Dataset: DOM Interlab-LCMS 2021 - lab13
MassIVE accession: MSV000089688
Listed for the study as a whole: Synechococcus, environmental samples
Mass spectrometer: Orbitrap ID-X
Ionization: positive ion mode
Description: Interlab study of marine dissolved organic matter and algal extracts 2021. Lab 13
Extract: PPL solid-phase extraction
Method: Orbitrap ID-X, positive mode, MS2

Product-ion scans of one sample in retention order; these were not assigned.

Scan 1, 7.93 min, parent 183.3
m/e,RA
55.1,0.117
55.1,0.071
67.1,0.204
71.1,0.075
81.2,0.066
93.2,0.102
95.1,0.125
95.2,0.317
105.2,0.075
109.2,0.064
109.2,0.232
114.1,0.075
119.2,0.141
123.2,0.213
137.2,0.526
155.3,1.000
165.3,0.177
183.3,0.228

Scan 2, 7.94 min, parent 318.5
m/e,RA
111.2,0.143
135.2,0.049
167.2,0.162
191.3,0.406
205.3,0.272
209.3,0.148
215.3,0.090
223.4,0.281
233.3,0.359
241.3,0.135
251.4,0.562
259.2,0.052
265.4,1.000
283.4,0.106
318.5,0.103
318.5,0.249
318.6,0.351
318.6,0.161

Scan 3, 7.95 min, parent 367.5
m/e,RA
138.2,1.000
215.3,0.342
229.3,0.354
273.4,0.301
276.4,0.302
289.4,0.329
289.4,0.329
305.4,0.398
308.5,0.299
318.4,0.338
333.5,0.438
336.5,0.534
350.5,0.461
351.5,0.652
351.5,0.323
367.5,0.368

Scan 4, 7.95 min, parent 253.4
m/e,RA
55.1,0.092
69.1,0.086
105.2,0.284
109.2,0.307
119.2,0.269
133.2,0.238
151.2,0.239
161.2,0.237
161.3,0.273
175.2,0.252
175.3,0.443
179.3,0.443
193.3,0.527
193.3,0.456
203.3,0.361
221.3,1.000
235.4,0.395
253.4,0.376

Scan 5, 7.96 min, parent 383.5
m/e,RA
247.3,0.420
261.4,0.445
275.4,0.458
289.4,0.567
289.4,0.729
303.5,0.429
307.4,0.558
317.5,0.625
321.5,0.529
321.5,0.441
335.4,0.863
335.5,0.580
349.5,0.508
349.5,1.000
367.5,0.817
367.5,0.827

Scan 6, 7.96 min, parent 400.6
m/e,RA
247.3,0.587
265.4,0.412
275.4,0.472
279.4,0.375
289.4,0.379
293.4,0.555
307.4,0.854
325.5,0.702
335.4,0.668
335.5,0.451
339.5,0.461
349.5,0.392
353.5,1.000
367.5,0.688
367.5,0.637
385.5,0.464

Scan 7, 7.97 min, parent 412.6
m/e,RA
257.4,0.263
271.4,0.295
299.4,0.351
303.4,0.294
317.5,0.653
331.5,0.325
335.4,0.307
335.5,0.399
345.5,0.522
349.5,0.381
359.5,0.309
363.5,0.658
377.5,1.000
380.7,0.208
395.5,0.317
395.6,0.918
412.6,0.361
412.7,0.204

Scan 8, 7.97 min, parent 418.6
m/e,RA
263.4,0.455
273.4,0.478
291.4,0.488
291.4,0.539
305.4,0.518
309.4,0.471
323.5,0.517
333.5,0.468
351.5,0.535
351.5,1.000
369.5,0.650
369.5,0.814
383.5,0.581
383.5,0.892
418.6,0.485
418.6,0.703
418.7,0.447
418.7,0.594

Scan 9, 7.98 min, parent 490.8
m/e,RA
93.2,0.016
110.2,0.423
111.2,0.023
135.2,0.013
173.5,0.014
405.6,0.014
416.7,0.073
417.7,0.025
423.5,0.017
454.7,0.017
462.8,0.019
472.8,0.262
473.6,0.017
473.7,0.013
473.8,0.098
490.7,0.016
490.8,0.024
490.8,1.000

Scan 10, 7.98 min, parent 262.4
m/e,RA
93.2,0.075
107.2,0.037
109.2,0.211
111.2,0.121
125.2,0.042
127.2,0.097
135.2,0.050
153.2,0.112
155.2,1.000
163.2,0.129
167.3,0.216
171.3,0.107
195.3,0.163
213.3,0.444
227.4,0.072
262.4,0.031

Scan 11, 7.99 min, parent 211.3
m/e,RA
81.1,0.041
81.2,0.089
83.1,0.097
91.1,0.154
93.2,0.121
95.1,1.000
95.2,0.082
97.2,0.091
105.2,0.121
119.2,0.187
121.2,0.091
129.1,0.028
133.2,0.171
135.2,0.115
137.2,0.454
151.3,0.238
161.3,0.080
179.3,0.458

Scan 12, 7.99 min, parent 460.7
m/e,RA
98.2,0.119
254.5,0.155
315.4,0.036
333.5,0.043
347.5,0.039
365.5,0.036
365.5,0.046
392.7,0.055
393.5,0.081
406.7,0.594
407.6,0.050
407.7,0.130
411.5,0.045
411.6,0.052
424.7,0.223
425.6,0.069
425.7,0.048
460.7,1.000

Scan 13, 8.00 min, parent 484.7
m/e,RA
311.4,0.292
343.5,0.291
357.5,0.318
371.5,0.396
375.5,0.275
389.5,0.301
389.5,0.462
399.5,0.352
403.6,0.336
407.6,0.279
417.6,0.693
421.6,0.275
431.6,0.448
435.6,0.702
449.6,0.333
449.6,1.000
449.7,0.506
467.7,0.694

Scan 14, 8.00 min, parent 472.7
m/e,RA
173.5,0.273
345.5,0.307
359.5,0.382
363.5,0.264
377.5,0.425
387.5,0.314
391.5,0.363
391.6,0.268
405.6,0.707
419.6,0.416
423.5,0.324
423.6,0.671
437.6,0.319
437.6,1.000
437.6,0.305
455.6,0.457
472.7,0.165
472.7,0.200

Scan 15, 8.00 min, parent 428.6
m/e,RA
273.4,0.364
287.4,0.351
291.4,0.359
301.4,0.379
315.4,0.344
319.4,0.390
333.5,0.633
351.5,0.451
361.5,0.614
365.5,0.515
375.6,0.344
379.5,0.858
393.5,1.000
393.6,0.466
411.6,0.889
428.6,0.315
428.7,0.225

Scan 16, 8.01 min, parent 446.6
m/e,RA
291.4,0.480
301.4,0.344
319.4,0.617
333.5,0.488
337.5,0.354
347.5,0.465
351.5,0.773
361.5,0.413
365.5,0.388
369.5,0.321
379.5,0.949
393.5,0.384
397.5,0.899
411.6,1.000
429.6,0.641
446.7,0.384
446.7,0.373
446.7,0.364

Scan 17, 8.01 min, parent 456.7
m/e,RA
329.5,0.340
343.5,0.505
361.5,0.435
361.5,0.480
371.5,0.341
375.6,0.385
379.5,0.375
389.5,0.452
389.5,0.613
403.6,0.469
407.5,0.562
407.6,0.584
421.6,0.794
421.6,1.000
439.6,0.606
439.6,0.651
456.7,0.190

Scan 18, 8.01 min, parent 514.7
m/e,RA
173.5,0.347
387.5,0.450
401.6,0.421
419.5,0.382
419.6,0.501
429.6,0.398
433.6,0.357
447.6,0.773
461.6,0.357
461.7,0.497
465.6,0.439
465.6,0.580
466.6,0.342
479.6,0.508
479.7,1.000
479.7,0.381
480.7,0.473
497.7,0.422

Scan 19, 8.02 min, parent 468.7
m/e,RA
355.5,0.387
373.5,0.416
387.6,0.410
391.6,0.344
401.6,0.561
405.6,0.317
415.6,0.402
419.6,0.555
433.6,1.000
451.6,0.800
468.7,0.422

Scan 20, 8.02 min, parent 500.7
m/e,RA
173.5,0.331
373.5,0.437
387.5,0.376
391.5,0.345
405.6,0.634
415.6,0.412
419.5,0.323
419.6,0.386
433.6,0.775
433.6,0.581
447.6,0.417
447.6,0.474
451.6,0.722
451.6,0.359
465.6,1.000
465.7,0.820
466.6,0.436
483.7,0.532

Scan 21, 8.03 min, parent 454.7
m/e,RA
343.5,0.392
347.5,0.361
361.5,0.537
361.5,0.459
375.6,0.351
379.5,0.429
389.5,0.559
389.5,0.666
393.5,0.426
403.6,0.443
407.5,0.781
407.6,0.656
421.6,0.846
421.6,1.000
439.6,0.665
439.6,0.562

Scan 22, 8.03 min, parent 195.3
m/e,RA
61.1,0.056
67.1,0.197
79.1,0.226
81.2,0.266
85.1,0.182
93.2,0.417
107.2,0.352
114.1,0.094
119.2,0.688
121.2,0.202
133.2,0.247
135.2,0.218
135.3,1.000
137.2,0.289
149.3,0.242
159.3,0.289
177.3,0.750
195.3,0.774

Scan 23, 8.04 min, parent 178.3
m/e,RA
55.1,0.102
55.1,0.893
57.1,0.304
67.1,0.093
69.1,0.050
69.1,0.113
83.2,0.521
86.1,0.107
97.2,0.506
100.2,0.105
109.2,0.104
125.2,0.203
137.2,0.435
142.3,0.089
173.5,0.091
178.3,1.000
178.3,0.299
178.3,0.606

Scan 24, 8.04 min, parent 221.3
m/e,RA
55.1,0.258
57.1,0.255
91.1,0.228
105.2,0.260
107.2,0.223
119.2,0.240
133.2,0.527
143.2,0.235
147.2,0.260
161.2,0.235
161.3,0.676
175.3,0.289
179.3,0.611
180.3,1.000
189.2,0.125
203.3,0.258
221.3,0.644
221.4,0.710

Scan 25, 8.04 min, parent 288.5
m/e,RA
109.2,0.068
111.2,0.068
131.2,0.055
133.2,0.377
137.2,0.129
157.3,0.144
161.3,0.070
175.3,0.323
179.3,0.091
193.3,0.568
203.3,0.320
221.3,0.592
238.4,0.077
239.4,1.000
253.4,0.074
271.4,0.136

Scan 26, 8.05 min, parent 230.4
m/e,RA
57.1,0.054
69.1,0.088
85.1,0.029
93.2,0.034
114.2,1.000
119.2,0.058
129.2,0.056
135.3,0.074
146.3,0.150
149.3,0.044
159.3,0.061
173.5,0.031
177.3,0.147
195.3,0.356
199.1,0.154
213.4,0.054
230.4,0.029

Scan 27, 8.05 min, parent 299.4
m/e,RA
57.1,0.625
107.2,0.269
119.2,0.304
147.2,0.278
161.3,0.298
179.3,0.268
189.3,0.280
199.3,0.583
207.3,0.437
221.3,0.344
223.4,0.297
225.3,0.283
265.4,0.366
267.4,0.463
283.4,1.000
299.5,0.459

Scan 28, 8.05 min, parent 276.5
m/e,RA
85.1,0.177
111.2,0.369
121.2,0.207
123.2,0.077
125.2,0.285
135.3,0.265
145.2,0.184
163.3,1.000
167.2,0.154
181.3,0.209
191.3,0.185
195.3,0.482
209.3,0.598
241.4,0.300
276.4,0.179
276.4,0.169
276.5,0.256

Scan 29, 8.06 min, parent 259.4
m/e,RA
67.1,0.255
81.2,0.237
93.2,0.217
111.2,0.329
121.2,0.364
125.2,0.329
135.3,0.338
145.2,0.257
146.9,0.067
163.3,1.000
167.2,0.230
173.1,0.128
181.3,0.234
191.3,0.252
195.3,0.263
199.3,0.200
209.3,0.255
259.4,0.416

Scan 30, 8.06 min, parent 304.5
m/e,RA
111.2,0.039
115.2,0.023
121.2,0.122
149.2,0.072
163.2,0.237
177.3,0.315
181.3,0.134
193.3,0.047
195.3,0.245
205.3,0.131
209.3,0.059
223.3,0.144
237.3,1.000
238.4,0.053
255.4,0.058
269.4,0.119
304.5,0.041

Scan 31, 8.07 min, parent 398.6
m/e,RA
243.3,0.411
261.4,0.376
275.4,0.394
289.4,0.463
303.4,0.688
321.5,0.629
331.4,0.555
331.5,0.377
335.5,0.577
345.5,0.408
349.5,0.886
363.5,0.925
363.5,0.676
381.5,1.000
381.6,0.478
398.6,0.354

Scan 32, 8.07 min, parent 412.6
m/e,RA
181.3,0.945
291.4,0.427
295.4,0.848
319.4,0.586
319.5,0.482
337.5,0.527
347.5,0.405
347.5,0.536
351.5,0.415
361.5,0.426
365.5,0.752
365.5,0.481
379.5,0.606
379.6,1.000
397.5,0.681
397.6,0.609

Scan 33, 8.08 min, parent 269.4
m/e,RA
111.2,0.127
115.2,0.096
121.2,0.642
135.2,0.192
149.2,0.153
153.2,0.134
159.2,0.127
163.2,0.793
177.2,0.069
177.3,0.752
191.3,0.194
193.3,0.202
195.3,0.512
205.3,0.213
209.3,0.158
219.3,0.207
237.3,1.000
269.4,0.147

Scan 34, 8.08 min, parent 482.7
m/e,RA
369.5,0.334
387.5,0.506
401.6,0.314
401.6,0.300
405.6,0.384
415.6,0.392
415.6,0.419
419.6,0.414
429.6,0.478
433.6,0.755
433.6,0.432
447.6,0.722
447.6,1.000
465.6,0.856
465.7,0.638
482.7,0.540
482.7,0.362
482.8,0.945

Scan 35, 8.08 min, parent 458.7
m/e,RA
303.4,0.352
331.4,0.365
345.5,0.355
349.5,0.322
363.5,0.643
377.5,0.273
377.5,0.269
381.5,0.370
391.5,0.674
391.6,0.312
395.6,0.340
405.6,0.305
409.6,0.811
423.6,1.000
423.6,0.410
441.6,0.627
458.7,0.153

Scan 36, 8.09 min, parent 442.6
m/e,RA
109.2,0.423
169.3,0.481
317.4,0.461
335.4,0.438
349.5,0.619
349.5,0.363
367.5,0.442
377.5,0.563
377.5,0.513
391.6,0.449
395.5,1.000
395.6,0.451
409.6,0.892
409.6,0.801
427.6,0.662
427.6,0.472

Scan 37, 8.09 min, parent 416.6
m/e,RA
261.4,0.420
279.4,0.335
289.4,0.442
293.4,0.332
303.4,0.359
307.4,0.419
321.5,0.810
335.4,0.472
335.5,0.336
339.5,0.586
349.5,0.760
353.5,0.451
367.5,0.918
381.5,1.000
381.6,0.375
399.6,0.570
416.7,0.887

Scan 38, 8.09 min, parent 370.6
m/e,RA
125.2,0.232
156.3,0.297
157.2,0.353
165.3,1.000
197.3,0.599
261.4,0.284
275.4,0.430
293.4,0.315
303.4,0.300
307.5,0.302
321.5,0.468
335.5,0.447
338.5,0.351
352.6,0.248
353.5,0.487
370.6,0.959

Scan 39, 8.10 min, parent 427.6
m/e,RA
109.2,0.352
273.4,0.351
301.4,0.357
305.4,0.377
315.4,0.377
333.5,0.612
351.5,0.516
361.5,0.635
361.5,0.373
365.5,0.521
375.5,0.353
379.5,0.789
393.5,1.000
393.6,0.775
411.6,0.960
411.6,0.503

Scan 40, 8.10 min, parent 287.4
m/e,RA
115.2,0.085
121.2,0.371
131.2,0.142
149.2,0.295
163.2,0.604
177.3,0.705
179.3,0.145
181.3,0.251
195.3,0.407
203.3,0.256
205.3,0.258
209.3,0.208
221.3,0.403
223.3,0.203
237.3,1.000
239.4,0.717
287.4,0.140

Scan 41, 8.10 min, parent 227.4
m/e,RA
67.1,0.090
69.1,0.076
71.1,0.130
81.2,0.063
85.1,0.066
93.2,0.156
95.2,0.058
107.2,0.190
109.2,1.000
121.2,0.183
127.2,0.169
133.2,0.253
149.3,0.291
173.3,0.117
191.3,0.163
209.4,0.072

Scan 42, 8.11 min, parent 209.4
m/e,RA
67.1,0.135
69.1,0.096
71.1,0.052
81.2,0.055
85.0,0.046
93.2,0.056
107.2,0.085
109.2,1.000
121.2,0.091
127.2,0.061
135.2,0.050
149.2,0.058
149.3,0.124
151.3,0.044
173.3,0.045
191.3,0.091
209.4,0.047

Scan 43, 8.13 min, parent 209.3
m/e,RA
67.1,0.151
69.1,0.110
71.1,0.059
81.2,0.075
85.0,0.095
93.2,0.096
107.2,0.097
109.2,1.000
121.2,0.113
127.2,0.061
133.2,0.051
135.2,0.067
149.2,0.106
149.3,0.131
173.3,0.049
191.3,0.099
209.4,0.092

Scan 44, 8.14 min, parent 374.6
m/e,RA
191.3,0.091
219.3,0.137
247.3,0.119
261.4,0.111
265.4,0.154
279.4,0.148
289.4,0.097
293.4,0.093
297.4,0.114
307.4,0.160
311.5,0.112
325.5,0.255
339.5,0.197
357.5,0.138
374.6,0.093
374.6,0.159
374.7,1.000

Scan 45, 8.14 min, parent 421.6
m/e,RA
255.4,0.219
283.4,0.256
329.5,0.229
343.5,0.426
361.5,0.243
371.5,0.228
387.5,0.402
387.6,0.471
389.5,0.266
390.5,0.259
403.6,0.386
404.6,0.241
405.6,0.492
405.6,0.360
421.6,1.000
421.6,0.871
421.7,0.150

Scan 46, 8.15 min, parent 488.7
m/e,RA
110.2,0.388
315.4,0.163
361.5,0.238
375.5,0.156
375.6,0.160
379.5,0.152
393.5,0.294
403.5,0.178
407.5,0.189
421.6,0.340
421.6,0.182
435.6,0.176
435.6,0.169
439.6,0.341
453.6,0.365
453.7,0.256
471.7,0.161
488.8,1.000

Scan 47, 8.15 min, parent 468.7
m/e,RA
327.5,0.276
355.5,0.299
359.5,0.274
373.5,0.334
373.5,0.435
387.6,0.273
391.6,0.286
401.6,0.535
405.6,0.305
415.6,0.414
419.5,0.387
419.6,0.562
433.6,0.397
433.6,1.000
433.7,0.350
451.6,0.449
451.6,0.798
468.7,0.356

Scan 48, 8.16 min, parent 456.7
m/e,RA
329.5,0.328
343.5,0.347
347.5,0.341
361.5,0.374
361.5,0.460
375.5,0.355
379.6,0.339
389.5,0.369
389.5,0.669
403.6,0.514
407.5,0.535
407.6,0.662
421.6,0.480
421.6,1.000
439.6,0.511
439.6,0.601
456.7,0.252
456.7,0.168

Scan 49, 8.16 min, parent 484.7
m/e,RA
357.5,0.335
371.5,0.327
389.5,0.513
399.5,0.262
403.6,0.354
407.6,0.332
417.6,0.620
417.6,0.311
421.6,0.329
431.6,0.341
431.6,0.322
435.6,0.282
435.6,0.590
449.6,0.278
449.6,1.000
449.7,0.470
450.6,0.281
467.7,0.634

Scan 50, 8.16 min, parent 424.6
m/e,RA
269.4,0.204
283.4,0.219
287.4,0.211
301.4,0.215
311.4,0.200
315.4,0.267
329.5,0.406
343.5,0.275
347.5,0.385
357.5,0.338
361.5,0.383
375.5,0.558
389.5,0.691
389.6,0.269
407.6,0.838
424.6,0.386
424.7,0.517
424.7,1.000

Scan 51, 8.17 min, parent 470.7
m/e,RA
329.5,0.369
343.5,0.314
357.5,0.306
361.5,0.365
375.5,0.730
389.5,0.368
393.5,0.434
403.5,0.686
403.6,0.487
407.6,0.410
417.6,0.438
421.6,1.000
421.6,0.423
435.6,0.929
435.6,0.772
453.6,0.794
453.7,0.403
470.7,0.281

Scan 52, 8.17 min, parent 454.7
m/e,RA
299.4,0.306
313.5,0.325
327.4,0.340
331.5,0.293
345.5,0.293
359.5,0.665
363.5,0.295
373.5,0.396
377.5,0.447
387.5,0.583
391.6,0.367
401.6,0.385
405.6,0.974
419.6,1.000
419.6,0.472
437.6,0.890
437.7,0.352
454.7,0.404

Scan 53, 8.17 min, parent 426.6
m/e,RA
313.5,0.284
317.5,0.316
331.4,0.285
331.5,0.500
345.5,0.353
349.5,0.329
349.5,0.284
359.5,0.458
363.5,0.282
373.5,0.389
377.5,0.355
377.5,0.542
391.5,0.398
391.6,1.000
409.6,0.516
409.6,0.869
426.7,0.139

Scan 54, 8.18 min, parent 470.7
m/e,RA
315.4,0.436
361.5,0.464
375.5,0.816
385.5,0.436
389.5,0.412
389.5,0.509
393.5,0.572
403.5,0.714
403.6,0.539
407.6,0.506
417.6,0.474
421.6,0.884
421.6,0.587
435.6,1.000
435.6,0.962
453.6,0.862
453.7,0.629
470.7,0.258

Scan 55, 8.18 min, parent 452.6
m/e,RA
315.4,0.345
343.5,0.370
357.5,0.492
357.5,0.399
371.6,0.370
375.5,0.521
385.5,0.381
385.5,0.424
399.6,0.377
403.5,0.702
403.6,0.405
417.6,0.781
417.6,0.992
435.6,1.000
435.6,0.958
452.6,0.750
452.7,0.515

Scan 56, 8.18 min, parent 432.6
m/e,RA
231.3,0.397
277.4,0.549
291.4,0.354
305.4,0.744
319.4,0.389
323.4,0.455
337.5,0.799
351.5,0.421
355.5,0.441
365.5,1.000
365.5,0.421
383.5,0.958
397.5,0.922
397.6,0.371
432.6,0.476
432.6,0.406
432.7,0.449
432.7,0.330

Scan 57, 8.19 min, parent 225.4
m/e,RA
57.1,0.508
67.1,0.276
81.2,0.245
85.0,0.197
93.2,0.328
95.2,0.277
105.2,0.290
107.2,0.303
109.1,0.122
109.2,0.241
119.2,0.286
121.2,0.412
123.2,0.205
125.2,0.280
161.3,0.340
165.3,0.286
197.3,0.732
225.4,1.000

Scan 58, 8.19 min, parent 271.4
m/e,RA
69.1,0.067
107.2,0.340
111.2,0.317
123.2,0.503
133.2,0.553
151.2,0.233
161.3,0.293
175.3,1.000
179.2,0.317
179.3,0.253
193.3,0.914
203.3,0.771
207.3,0.235
221.3,0.817
235.4,0.237
239.4,0.393
271.4,0.226

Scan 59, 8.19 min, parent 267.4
m/e,RA
109.2,1.000
111.2,0.334
119.2,0.347
133.2,0.283
147.2,0.490
161.3,0.281
171.3,0.283
175.2,0.302
189.3,0.540
207.3,0.393
207.3,0.396
217.3,0.307
231.4,0.278
235.4,0.365
249.4,0.716
267.4,0.505

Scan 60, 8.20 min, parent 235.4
m/e,RA
91.1,0.253
119.2,0.308
121.1,0.249
123.2,0.209
131.2,0.254
133.2,0.327
147.2,0.443
157.3,0.245
161.3,0.346
175.2,0.613
175.3,0.902
177.3,0.265
189.3,0.293
203.3,0.250
203.3,0.281
217.3,0.283
235.3,0.455
235.4,1.000
